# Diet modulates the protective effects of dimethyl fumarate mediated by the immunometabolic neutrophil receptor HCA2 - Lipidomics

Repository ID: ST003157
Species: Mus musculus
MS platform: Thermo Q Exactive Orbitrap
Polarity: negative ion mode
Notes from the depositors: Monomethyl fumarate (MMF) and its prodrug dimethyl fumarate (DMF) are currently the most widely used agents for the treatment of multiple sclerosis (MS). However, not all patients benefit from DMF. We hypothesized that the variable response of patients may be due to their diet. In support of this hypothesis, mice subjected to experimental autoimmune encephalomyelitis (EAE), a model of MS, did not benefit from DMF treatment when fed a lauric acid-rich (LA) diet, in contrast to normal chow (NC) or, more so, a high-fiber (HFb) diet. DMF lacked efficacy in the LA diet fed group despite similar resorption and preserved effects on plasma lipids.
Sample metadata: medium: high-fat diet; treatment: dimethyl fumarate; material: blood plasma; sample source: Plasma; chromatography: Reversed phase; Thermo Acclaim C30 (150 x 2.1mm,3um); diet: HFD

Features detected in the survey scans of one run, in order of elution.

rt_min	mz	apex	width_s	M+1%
14.30	1182.6089	4.0e4	21	-
14.30	966.7009	3.9e4	11	69
14.30	1096.6126	3.4e4	14	67
14.33	854.6761	6.9e4	17	-
14.33	748.5332	4.2e4	11	54
14.36	940.6756	1.2e5	12	61
14.36	889.6775	7.2e4	12	64
14.36	1008.6641	3.4e4	9	60
14.39	872.6876	6.2e5	12	48
14.39	826.6819	3.9e5	12	53
14.39	1225.8197	1.2e5	15	77
14.39	1179.8158	8.0e4	13	-
14.39	864.6599	5.1e4	19	60
14.39	841.6167	4.2e4	21	-
14.39	1293.8088	3.5e4	8	81
14.39	922.6568	3.5e4	21	-
14.43	588.8997	3.8e5	17	11
14.43	520.9119	3.2e5	21	9
14.43	656.8880	2.3e5	28	14
14.43	916.5708	2.1e5	12	59
14.43	984.5588	1.9e5	12	58
14.43	724.8757	1.8e5	14	11
14.43	602.9156	1.6e5	19	-
14.43	1052.5459	1.3e5	12	61
14.43	670.9038	1.2e5	14	-
14.43	702.5468	1.2e5	15	50
14.43	534.9277	1.2e5	36	-
14.43	792.8633	1.2e5	19	-
14.43	452.9242	1.1e5	31	-
14.43	1120.5332	1.1e5	12	56
14.43	934.6201	1.1e5	19	54
14.43	738.8914	9.9e4	17	-
14.43	311.2024	8.9e4	15	-
14.43	316.9484	8.9e4	19	-
14.43	806.8793	7.6e4	14	-
14.43	378.1544	6.9e4	21	36
14.43	860.8510	6.7e4	17	-
14.43	1188.5198	6.2e4	12	77
14.43	646.8593	6.0e4	36	-
14.43	714.8471	5.8e4	17	-
14.43	578.8712	5.7e4	46	-
14.43	1324.4932	5.5e4	10	-
14.43	666.8427	4.7e4	27	-
14.43	510.8831	4.6e4	44	-
14.43	928.8393	4.6e4	17	-
14.43	700.9145	4.4e4	17	-
14.43	466.9398	4.4e4	27	-
14.43	564.9384	4.2e4	34	110
14.43	874.8666	4.2e4	21	-
14.43	632.9265	4.2e4	22	-
14.43	582.8829	3.7e4	36	-
14.43	650.8711	3.6e4	19	-
14.43	718.8593	3.4e4	10	-
14.43	1138.5818	3.4e4	25	-
14.48	655.3376	6.0e5	10	37
14.48	792.6151	4.8e5	29	49
14.48	848.5825	3.8e5	12	48
14.48	689.4108	3.6e5	10	47
14.48	679.3815	2.7e5	10	35
14.48	734.4455	2.7e5	10	39
14.48	720.3931	2.6e5	10	40
14.48	692.3842	1.8e5	10	30
14.48	710.3636	1.7e5	10	-
14.48	663.3711	1.4e5	10	-
14.48	673.3995	1.3e5	10	-
14.48	394.8917	1.0e5	17	-
14.48	742.5787	9.6e4	15	52
14.48	339.2008	9.1e4	64	-
14.48	724.4159	9.1e4	12	-
14.48	896.6376	6.5e4	13	-
14.48	682.3560	6.5e4	10	-
14.48	384.9365	6.3e4	21	-
14.48	732.5938	6.1e4	22	41
14.48	1256.5054	5.9e4	12	-
14.48	472.8348	5.2e4	18	-
14.48	598.8558	4.9e4	40	-
14.48	734.8306	4.5e4	27	-
14.48	892.4579	4.3e4	75	-
14.48	336.8596	4.2e4	23	-
14.48	459.3284	4.0e4	97	-
14.48	408.9076	3.9e4	25	-
14.48	926.5239	3.8e4	10	-
14.48	530.8674	3.8e4	43	-
14.48	782.8344	3.8e4	21	-
14.48	592.4608	3.7e4	12	-
14.48	486.8507	3.5e4	27	-
14.48	630.8884	3.5e4	31	-
14.53	814.6444	4.1e5	16	52
14.53	1183.6017	1.5e5	20	77
14.53	1251.5882	1.3e5	20	60
14.53	1319.5758	1.2e5	20	58
14.53	1387.5651	9.3e4	19	62
14.53	754.5761	9.1e4	15	51
14.53	1455.5533	6.1e4	18	75
14.53	680.6218	6.1e4	11	-
14.53	860.6029	5.3e4	22	-
14.53	889.7181	4.6e4	10	-
14.53	928.5906	3.8e4	18	-
14.53	1523.5382	3.6e4	22	-
14.53	831.6355	3.4e4	22	-
14.57	766.5422	6.2e5	13	48
14.57	984.7104	5.7e5	13	60
14.57	800.6651	5.4e5	13	51
14.57	783.6404	4.8e5	18	46
14.57	979.6388	4.0e5	18	55
14.57	1047.6265	2.9e5	18	58
14.57	768.6385	2.6e5	16	50
14.57	1115.6139	2.4e5	18	48
14.57	862.5996	1.9e5	15	50
14.57	836.6424	1.8e5	16	39
14.57	914.6589	1.7e5	13	-
14.57	1052.6980	1.6e5	13	61
14.57	1470.9072	1.5e5	15	74
14.57	1508.9230	1.1e5	10	62
14.57	774.4175	8.5e4	7	-
14.57	1188.6719	7.3e4	13	-
14.57	1618.8825	6.9e4	10	88
14.57	864.5379	6.8e4	12	-
14.57	932.5267	6.6e4	13	48
14.57	1120.6857	6.6e4	10	61
14.57	656.5134	6.0e4	10	-
14.57	1006.6939	5.9e4	10	-
14.57	1037.5999	4.8e4	10	-
14.57	753.5916	4.4e4	10	-
14.57	839.6413	4.2e4	15	-
14.57	1686.8724	3.7e4	10	-
14.57	1241.5635	3.4e4	19	66
14.61	728.5629	6.7e5	15	49
14.61	796.5506	1.4e5	15	49
14.61	1000.5153	4.6e4	10	47
14.61	1068.5034	3.9e4	10	-
14.61	930.5888	3.5e4	16	-
14.64	872.5818	4.9e5	14	51
14.64	814.5995	4.1e5	16	50
14.64	940.5701	2.3e5	14	69
14.64	1008.5584	2.2e5	12	47
14.64	1016.7297	2.0e5	11	51
14.64	1076.5452	1.4e5	14	61
14.64	1144.5326	1.0e5	12	83
14.64	962.6500	9.3e4	14	51
14.64	1212.5198	8.8e4	12	63
14.64	970.7239	8.0e4	10	58
14.64	886.6174	8.0e4	15	55
14.64	807.6091	7.6e4	23	-
14.64	882.5870	7.6e4	10	-
14.64	1030.6382	6.5e4	10	44
14.64	1084.7170	6.5e4	10	-
14.64	954.6076	5.8e4	15	-
14.64	822.6050	4.6e4	10	-
14.64	950.5749	4.0e4	10	-
14.64	1090.5828	3.5e4	12	-
14.69	1022.5949	3.9e4	12	-
14.72	818.6295	5.9e5	28	47
14.72	894.6616	5.3e5	22	60
14.76	1265.5981	5.7e5	9	49
14.76	914.5527	3.7e5	9	61
14.76	1333.5870	3.7e5	22	64
14.76	936.6312	2.9e5	15	54
14.76	1143.6405	2.7e5	24	-
14.76	1051.6085	2.4e5	22	-
14.76	1211.6298	2.2e5	19	-
14.76	1078.6249	2.2e5	19	-
14.76	1119.5939	2.1e5	22	-
14.76	1402.5791	1.4e5	6	-
14.80	1591.2477	5.2e5	10	100
14.80	2010.2826	4.4e5	16	112
14.80	824.6620	4.2e5	10	47
14.80	1025.5894	3.4e5	36	-
14.80	1075.6541	3.3e5	19	66
14.80	2755.9579	3.1e5	11	83
14.80	1139.5788	3.0e5	19	62
14.80	942.6529	2.9e5	19	50
14.80	983.6191	2.7e5	22	-
14.80	2078.2743	2.4e5	19	124
14.80	704.5610	2.4e5	12	-
14.80	1010.6387	2.3e5	19	47
14.80	808.6186	1.9e5	22	-
14.80	842.6290	1.9e5	12	-
14.80	985.6238	1.7e5	32	-
14.80	1055.6212	1.6e5	16	-
14.80	969.6877	1.6e5	16	-
14.80	802.5630	1.6e5	113	-
14.80	1796.3007	1.5e5	20	107
14.80	1820.3229	1.3e5	11	-
14.80	2610.9343	1.3e5	23	-
14.80	1123.6073	1.2e5	19	-
14.80	1070.5912	1.2e5	16	-
14.80	1657.3308	7.1e4	19	-
14.85	874.6661	6.3e5	19	49
14.85	2017.9559	5.8e5	12	-
14.85	901.7025	5.7e5	16	63
14.85	2550.9969	5.6e5	11	173
14.85	2618.9792	5.0e5	11	183
14.85	2483.0122	4.4e5	11	236
14.85	361.1631	4.3e5	32	25
14.85	1071.5914	4.2e5	19	59
14.85	1007.6632	4.2e5	19	51
14.85	1017.6203	4.1e5	14	67
14.85	2686.9674	3.3e5	14	228
14.85	1660.3264	2.1e5	14	78
14.85	1885.2714	2.1e5	11	-
14.85	1816.2801	2.0e5	12	138
14.85	1682.3214	2.0e5	11	-
14.85	1953.2542	1.7e5	14	-
14.85	1207.5678	1.7e5	19	-
14.85	1002.6057	1.6e5	14	-
14.85	1728.3124	1.6e5	11	109
14.85	1865.2857	1.4e5	23	-
14.85	799.6027	1.4e5	14	-
14.85	1156.6689	1.4e5	14	-
14.85	1594.2627	1.1e5	23	-
14.89	1679.1103	6.7e5	12	78
14.89	1610.6187	6.6e5	12	230
14.89	1679.6106	6.4e5	12	-
14.89	1644.6156	6.0e5	12	173
14.89	742.5392	6.0e5	12	34
14.89	915.6341	5.9e5	19	44
14.89	1204.2808	5.9e5	12	107
14.89	2365.5599	5.7e5	12	-
14.89	1517.3968	5.2e5	9	-
14.89	2051.4490	5.0e5	12	129
14.89	2086.4405	4.9e5	12	-
14.89	920.6748	4.6e5	20	73
14.89	1238.2753	3.9e5	15	142
14.89	1272.2687	3.6e5	15	126
14.89	293.1753	3.6e5	23	-
14.89	1713.1042	3.2e5	12	138
14.89	957.6039	2.8e5	34	-
14.89	1747.0951	2.6e5	12	108
14.89	2433.5498	2.5e5	12	-
14.89	1306.7647	2.4e5	12	-
14.89	987.6315	2.4e5	17	-
14.89	2119.4310	2.1e5	12	151
14.89	1524.9135	1.9e5	12	129
14.89	1992.2199	1.8e5	12	-
14.94	1618.8771	6.7e5	15	67
14.94	794.6499	5.3e5	12	-
14.94	664.5891	3.4e5	10	-
14.94	667.5155	2.3e5	156	-
14.94	527.4467	2.1e5	19	-
14.94	1340.7604	1.9e5	12	-
14.94	798.5640	1.7e5	12	-
14.94	1026.5922	1.6e5	34	-
14.94	1144.6432	1.2e5	22	-
14.94	838.6360	8.8e4	40	-
15.00	806.6077	6.7e5	18	60
15.00	1466.9089	4.6e5	15	86
15.00	864.6116	2.1e5	22	-
15.00	1686.8630	1.7e5	12	-
15.00	928.6269	1.6e5	23	-
15.05	638.5733	5.8e5	12	36
15.05	902.6113	4.6e5	18	56
15.05	1780.3107	4.5e5	12	109
15.05	592.5671	3.0e5	12	-
15.05	970.5984	2.3e5	12	-
15.05	992.7126	1.4e5	12	-
15.05	800.6176	1.3e5	18	-
15.09	1754.2940	6.1e5	12	113
15.09	1712.3230	5.7e5	12	116
15.09	1279.8257	5.2e5	12	68
15.09	821.6325	4.6e5	15	43
15.09	774.6020	3.9e5	18	45
15.09	1822.2797	3.9e5	12	102
15.09	1848.2968	3.7e5	12	109
15.09	913.6665	3.3e5	15	57
15.09	769.6228	3.2e5	9	-
15.09	863.6859	3.1e5	15	42
15.09	1045.5767	2.4e5	15	43
15.09	1916.2826	2.4e5	15	118
15.09	846.6838	2.3e5	9	-
15.09	1985.2717	2.0e5	15	65
15.09	822.5660	2.0e5	12	-
15.09	981.6523	2.0e5	12	54
15.09	984.6248	2.0e5	34	-
15.09	875.6898	1.8e5	12	-
15.09	1052.6113	1.8e5	37	87
15.09	886.6566	1.7e5	31	-
15.09	1120.5985	1.6e5	37	62
15.09	1256.5718	1.2e5	21	39
15.09	2053.2617	1.2e5	18	71
15.09	958.6079	1.1e5	30	-
15.09	2096.2340	9.3e4	15	-
15.09	1106.5726	6.1e4	16	-
15.09	1135.5491	5.6e4	16	-
15.15	1239.5845	4.2e5	22	64
15.15	916.5676	4.0e5	15	54
15.15	830.6738	3.6e5	10	-
15.15	977.5907	3.6e5	18	59
15.15	1890.2681	2.9e5	12	95
15.15	1307.5729	2.9e5	24	64
15.15	889.6204	2.9e5	15	62
15.15	984.5556	2.7e5	12	55
15.15	876.6844	2.5e5	12	-
15.15	1049.6410	2.2e5	15	60
15.15	1958.2560	2.1e5	12	108
15.15	2027.2436	1.8e5	12	-
15.15	831.7272	1.8e5	12	-
15.15	772.5877	1.8e5	19	-
15.15	1117.6268	1.6e5	16	76
15.15	1093.5785	1.6e5	36	51
15.15	999.5714	1.6e5	18	40
15.15	892.6481	1.5e5	18	52
15.15	1185.6144	1.5e5	16	50
15.15	1181.5523	1.5e5	16	68
15.15	1161.5684	1.4e5	28	66
15.15	991.6064	1.4e5	15	-
15.15	1253.6010	1.2e5	19	60
15.15	1188.5849	1.2e5	22	-
15.15	959.6082	1.1e5	15	-
15.15	961.6190	1.1e5	12	-
15.15	1321.5903	1.0e5	18	70
15.15	1027.5950	9.7e4	16	-
15.15	1249.5378	9.6e4	18	73
15.15	1444.5521	9.4e4	23	-
15.15	2120.2356	8.8e4	19	-
15.15	1067.5597	8.5e4	12	-
15.15	1029.6046	8.3e4	16	-
15.19	883.6921	3.6e5	16	49
15.19	1641.3370	2.7e5	9	71
15.19	1113.5644	2.2e5	16	-
15.19	1375.5596	1.9e5	21	58
15.19	938.7839	1.6e5	9	-
15.19	734.6314	1.5e5	10	-
15.19	1052.5448	1.5e5	12	-
15.19	680.6198	1.0e5	15	-
15.19	1120.5297	9.3e4	12	-
15.19	734.4993	9.3e4	80	-
15.19	1010.7225	5.4e4	10	-
15.19	726.6271	5.4e4	10	-
15.25	990.6494	4.8e5	12	55
15.25	1102.8523	4.3e5	10	87
15.25	936.6737	4.1e5	14	53
15.25	707.5963	3.4e5	12	42
15.25	868.6900	3.4e5	12	-
15.25	680.5767	3.1e5	10	-
15.25	896.6795	1.7e5	15	50
15.25	912.6341	1.5e5	22	-
15.25	976.5834	1.5e5	18	-
15.25	1058.6368	1.5e5	11	44
15.25	972.5708	1.2e5	9	-
15.25	784.6222	1.0e5	17	-
15.25	938.6104	9.7e4	9	-
15.25	855.5973	9.3e4	70	-
15.25	1112.5581	8.9e4	9	-
15.25	1511.5396	8.7e4	28	75
15.25	937.6181	8.2e4	9	-
15.25	909.5970	7.8e4	9	-
15.25	1297.5431	7.7e4	19	-
15.25	931.7037	7.6e4	9	-
15.25	1044.5744	6.6e4	15	-
15.25	1579.5243	6.6e4	14	-
15.25	1457.5646	6.3e4	15	-
15.29	1239.8329	2.2e5	9	69
15.29	1443.5485	1.4e5	20	-
15.29	1193.8277	1.1e5	9	79
15.29	691.5691	1.0e5	9	56
15.29	654.6064	9.9e4	11	-
15.29	1389.5763	7.4e4	15	-
15.29	773.5916	6.5e4	15	-
15.29	1048.6065	6.2e4	14	-
15.29	1004.6631	6.2e4	11	-
15.29	954.5997	4.3e4	13	-
15.32	746.5735	5.7e4	9	62
15.35	776.5621	8.1e4	10	-
15.35	802.4865	3.4e4	78	-
15.37	824.6652	8.0e4	12	62
15.37	994.7302	6.3e4	8	78
15.37	1564.9100	5.5e4	9	-
15.40	1496.9230	2.9e5	14	93
15.40	794.6090	7.7e4	10	55
15.42	824.5816	5.1e5	13	52
15.42	964.6337	4.4e5	11	58
15.42	1484.9212	3.0e5	13	87
15.42	892.5689	2.6e5	13	47
15.42	1076.8375	2.4e5	11	64
15.42	960.5571	2.3e5	10	45
15.42	872.5826	2.3e5	13	59
15.42	618.5847	2.2e5	11	44
15.42	842.6755	1.9e5	11	64
15.42	1032.6213	1.6e5	9	44
15.42	1028.5461	1.6e5	10	46
15.42	1096.5321	1.1e5	11	-
15.42	946.5559	9.6e4	9	-
15.42	910.5995	9.4e4	11	-
15.42	940.5704	9.1e4	15	-
15.42	944.5580	9.0e4	10	-
15.42	1100.6104	8.9e4	11	-
15.42	1164.5210	8.6e4	10	48
15.42	1008.5588	8.4e4	9	60
15.42	905.6855	8.0e4	11	-
15.42	942.6436	7.7e4	9	-
15.42	1076.5442	6.4e4	10	-
15.42	886.6170	5.2e4	11	-
15.42	1552.9087	5.1e4	7	-
15.42	311.2021	4.6e4	26	-
15.42	1212.5200	4.1e4	9	-
15.47	872.6875	6.0e5	10	48
15.47	750.5468	3.2e5	12	43
15.47	664.5909	2.9e5	11	41
15.47	968.7141	2.7e5	12	57
